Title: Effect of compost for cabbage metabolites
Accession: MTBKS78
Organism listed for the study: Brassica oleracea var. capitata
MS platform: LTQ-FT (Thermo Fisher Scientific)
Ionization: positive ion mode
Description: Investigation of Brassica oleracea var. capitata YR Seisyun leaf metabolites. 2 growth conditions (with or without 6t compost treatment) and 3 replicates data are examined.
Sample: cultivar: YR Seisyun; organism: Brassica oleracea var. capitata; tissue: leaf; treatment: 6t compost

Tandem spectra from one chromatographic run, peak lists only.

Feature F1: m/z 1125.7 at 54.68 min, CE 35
864.5 16, 865.5 12, 899.6 15, 949.7 15, 995.7 65, 996.7 40, 1038.7 27, 1039.6 33, 1063.7 11, 1066.6 999, 1067.7 638, 1096.7 37, 1097.7 23, 1106.0 12, 1106.7 182, 1107.7 182

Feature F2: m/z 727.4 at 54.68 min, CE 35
275.3 213, 307.4 140, 319.3 181, 406.1 181, 425.3 213, 427.4 182, 472.6 137, 476.3 164, 496.4 241, 540.3 279, 546.6 164, 547.4 567, 558.2 148, 577.4 173, 597.5 999, 609.6 188, 612.4 244, 613.8 194, 614.5 395, 618.5 301, 628.6 282, 641.4 336, 647.5 200, 681.9 574, 695.4 213, 696.7 232, 708.5 230, 713.6 271

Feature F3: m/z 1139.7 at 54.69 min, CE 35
914.6 16, 1010.6 28, 1053.7 26, 1081.6 999, 1082.7 14, 1111.6 29, 1121.6 393, 1122.4 10

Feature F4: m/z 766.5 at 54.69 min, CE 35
307.3 59, 336.9 102, 349.1 44, 431.2 52, 441.5 193, 497.2 41, 506.2 43, 512.3 81, 513.4 49, 541.3 117, 554.2 58, 569.3 119, 587.4 999, 637.4 225, 649.3 59, 654.4 238, 656.3 337, 668.5 67, 672.6 65, 676.5 43, 703.5 95, 709.9 73, 713.5 132, 715.0 42, 719.5 55, 737.8 51, 748.4 336, 749.5 110

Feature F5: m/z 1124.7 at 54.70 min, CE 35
863.4 32, 864.4 15, 881.7 11, 898.6 24, 899.7 15, 948.7 14, 949.6 10, 994.5 60, 995.7 82, 1037.6 28, 1038.7 46, 1061.6 15, 1062.8 20, 1065.6 999, 1066.6 989, 1067.7 11, 1095.6 29, 1096.7 46, 1105.7 223, 1106.7 244

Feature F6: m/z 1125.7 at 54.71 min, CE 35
864.6 18, 899.5 14, 949.6 11, 995.7 83, 996.7 30, 1038.7 32, 1039.6 19, 1062.8 15, 1066.0 139, 1066.7 999, 1067.7 494, 1096.7 41, 1097.7 19, 1106.6 255, 1107.6 141

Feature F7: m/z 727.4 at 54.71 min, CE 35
239.2 122, 359.4 67, 391.5 120, 432.7 73, 443.2 223, 449.2 143, 471.3 114, 473.1 305, 481.2 191, 502.3 73, 516.3 73, 532.0 105, 547.0 100, 563.5 132, 597.6 386, 609.5 261, 610.3 130, 615.8 334, 628.4 76, 629.5 124, 640.3 90, 647.5 98, 651.0 182, 667.7 78, 681.7 999, 695.4 261, 708.8 231, 709.8 95

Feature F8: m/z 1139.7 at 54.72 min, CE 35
914.6 15, 1010.5 41, 1053.5 29, 1081.6 999, 1082.6 14, 1111.7 28, 1121.6 361

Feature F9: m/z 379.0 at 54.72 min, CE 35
310.1 386, 311.0 999

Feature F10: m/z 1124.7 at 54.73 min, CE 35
863.6 18, 864.6 15, 881.5 11, 898.5 15, 899.5 11, 949.8 13, 994.6 55, 995.7 65, 1037.7 36, 1038.7 32, 1061.7 12, 1062.8 13, 1065.7 811, 1066.6 999, 1078.7 11, 1095.7 37, 1096.8 36, 1105.7 179, 1106.8 259

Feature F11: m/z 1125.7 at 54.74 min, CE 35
864.5 22, 865.5 14, 899.6 17, 949.7 10, 994.7 15, 995.7 79, 996.7 41, 1038.7 31, 1039.7 30, 1062.7 16, 1066.1 168, 1066.7 999, 1067.6 649, 1096.7 46, 1097.8 27, 1106.7 286, 1107.7 162

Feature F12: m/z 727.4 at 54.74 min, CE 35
265.6 69, 323.4 80, 369.2 65, 373.5 41, 410.6 30, 441.3 57, 455.2 37, 471.5 31, 499.8 66, 521.2 84, 525.6 37, 552.6 51, 565.5 42, 586.3 25, 587.4 46, 595.2 120, 596.5 171, 598.2 60, 604.5 60, 615.5 320, 623.4 25, 628.8 183, 641.7 50, 667.5 49, 668.3 36, 677.0 80, 681.6 999, 708.4 161
